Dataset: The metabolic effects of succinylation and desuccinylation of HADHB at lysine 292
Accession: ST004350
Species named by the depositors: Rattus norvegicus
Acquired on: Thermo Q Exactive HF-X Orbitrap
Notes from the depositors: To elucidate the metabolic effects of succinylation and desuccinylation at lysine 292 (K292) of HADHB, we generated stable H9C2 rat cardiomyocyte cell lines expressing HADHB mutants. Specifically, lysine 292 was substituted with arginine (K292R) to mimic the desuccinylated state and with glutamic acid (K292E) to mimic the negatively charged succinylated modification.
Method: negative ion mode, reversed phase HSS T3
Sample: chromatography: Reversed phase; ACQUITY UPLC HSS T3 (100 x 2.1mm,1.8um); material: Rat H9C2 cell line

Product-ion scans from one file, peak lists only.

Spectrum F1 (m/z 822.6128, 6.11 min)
mz_array = [411.306, 410.296, 78.958]
intensity_array = [100, 3, 2]

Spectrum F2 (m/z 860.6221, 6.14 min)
mz_array = [78.958, 283.262, 152.994, 241.011, 281.245, 279.231, 96.968, 411.304, 71.013, 255.232, 301.033, 89.023, 101.023, 282.252, 447.132, 113.023, 116.927, 79.956, 256.238, 280.236, 96.959, 412.311]
intensity_array = [100, 49, 48, 42, 40, 38, 25, 22, 19, 14, 11, 10, 10, 9, 8, 8, 8, 8, 7, 7, 6, 6]

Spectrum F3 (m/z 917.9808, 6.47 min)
mz_array = [87.007, 78.958, 283.262, 253.217, 152.995, 290.087, 395.311, 160.141, 71.013, 255.232, 279.231, 89.023, 154.050, 116.927, 113.023, 101.023, 281.246, 96.969, 126.055, 196.038, 284.268, 140.011]
intensity_array = [100, 93, 85, 55, 36, 32, 29, 25, 22, 21, 21, 20, 19, 18, 15, 15, 15, 13, 12, 11, 11, 10]

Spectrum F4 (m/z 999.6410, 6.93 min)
mz_array = [281.246, 196.038, 78.958, 282.252, 478.289, 140.011, 214.049]
intensity_array = [100, 10, 9, 9, 9, 4, 2]

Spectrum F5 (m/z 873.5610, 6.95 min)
mz_array = [436.280, 78.958, 196.038, 140.011, 436.339, 239.238, 74.024, 152.995, 437.280, 375.228, 437.339, 116.927, 281.248, 485.282, 96.968, 240.242, 122.000, 255.232]
intensity_array = [100, 77, 52, 41, 40, 33, 28, 9, 8, 6, 6, 6, 4, 3, 3, 2, 2, 2]

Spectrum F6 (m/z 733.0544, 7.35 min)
mz_array = [78.958, 325.183, 226.997, 61.987, 168.042, 96.959, 152.995, 223.026, 301.033, 326.185, 228.974, 281.246, 659.512, 379.310, 297.152, 293.178, 96.969, 80.964]
intensity_array = [100, 12, 11, 8, 7, 6, 5, 5, 4, 4, 3, 3, 3, 3, 2, 2, 2, 2]

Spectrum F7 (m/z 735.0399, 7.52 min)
mz_array = [78.958, 61.987, 168.043, 325.182, 96.968, 226.996, 297.151, 152.995, 685.528, 96.959, 339.198, 326.185, 311.167, 227.203, 223.029, 281.246, 300.999, 255.232, 253.217]
intensity_array = [100, 19, 13, 10, 7, 6, 6, 5, 5, 5, 5, 4, 4, 3, 3, 3, 2, 2, 2]

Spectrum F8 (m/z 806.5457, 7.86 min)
mz_array = [78.958, 255.233, 61.987, 152.995, 96.959, 283.262, 301.022, 116.927, 226.997, 325.182, 223.029, 281.246, 311.167, 59.013, 339.205, 253.217, 99.925, 91.021, 402.304, 277.328, 137.953, 64.086]
intensity_array = [100, 24, 24, 17, 17, 16, 12, 12, 12, 11, 10, 8, 8, 7, 6, 5, 4, 4, 4, 3, 3, 3]

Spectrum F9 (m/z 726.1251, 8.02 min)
mz_array = [78.958, 152.994, 325.182, 281.246, 301.027, 255.232, 109.065, 283.262, 168.043, 79.956, 96.959, 61.987, 80.964, 149.009, 165.041, 59.013, 303.113, 282.252, 91.021, 224.030, 553.165, 224.283]
intensity_array = [100, 45, 38, 35, 30, 24, 24, 23, 19, 16, 15, 15, 13, 13, 12, 11, 11, 11, 10, 10, 10, 9]

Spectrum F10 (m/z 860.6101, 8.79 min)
mz_array = [78.958, 241.012, 279.232, 283.263, 281.247, 152.995, 96.968, 255.232, 71.013, 89.023, 101.023, 223.001, 256.237, 282.251, 113.024, 280.236, 85.028, 297.036, 73.028, 419.255, 305.243, 242.015]
intensity_array = [100, 60, 60, 59, 51, 46, 20, 19, 18, 16, 15, 14, 12, 11, 9, 9, 5, 5, 5, 5, 5, 4]

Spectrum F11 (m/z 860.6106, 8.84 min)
mz_array = [78.958, 241.011, 283.262, 152.995, 281.246, 279.230, 71.012, 96.968, 89.023, 255.232, 101.023, 301.033, 223.001, 113.023, 256.238, 168.040, 419.255, 141.014, 284.268, 367.144, 730.184, 96.959]
intensity_array = [100, 50, 49, 45, 44, 39, 28, 27, 21, 19, 17, 12, 11, 11, 8, 7, 7, 7, 7, 7, 6, 6]

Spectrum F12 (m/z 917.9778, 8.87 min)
mz_array = [78.958, 87.007, 152.995, 301.005, 290.088, 283.267, 96.959, 101.023, 89.023, 96.968, 71.013, 116.927, 236.271, 67.999, 318.159]
intensity_array = [100, 82, 42, 28, 25, 21, 20, 18, 17, 15, 15, 14, 13, 13, 12]

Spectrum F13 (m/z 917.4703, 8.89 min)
mz_array = [78.958, 87.007, 301.027, 96.968, 290.088, 116.927, 152.995, 101.023, 71.013, 89.023, 281.251, 283.262, 276.078, 410.144, 255.232, 235.986, 407.350]
intensity_array = [100, 91, 68, 38, 33, 24, 24, 22, 22, 21, 19, 19, 17, 17, 17, 16, 16]
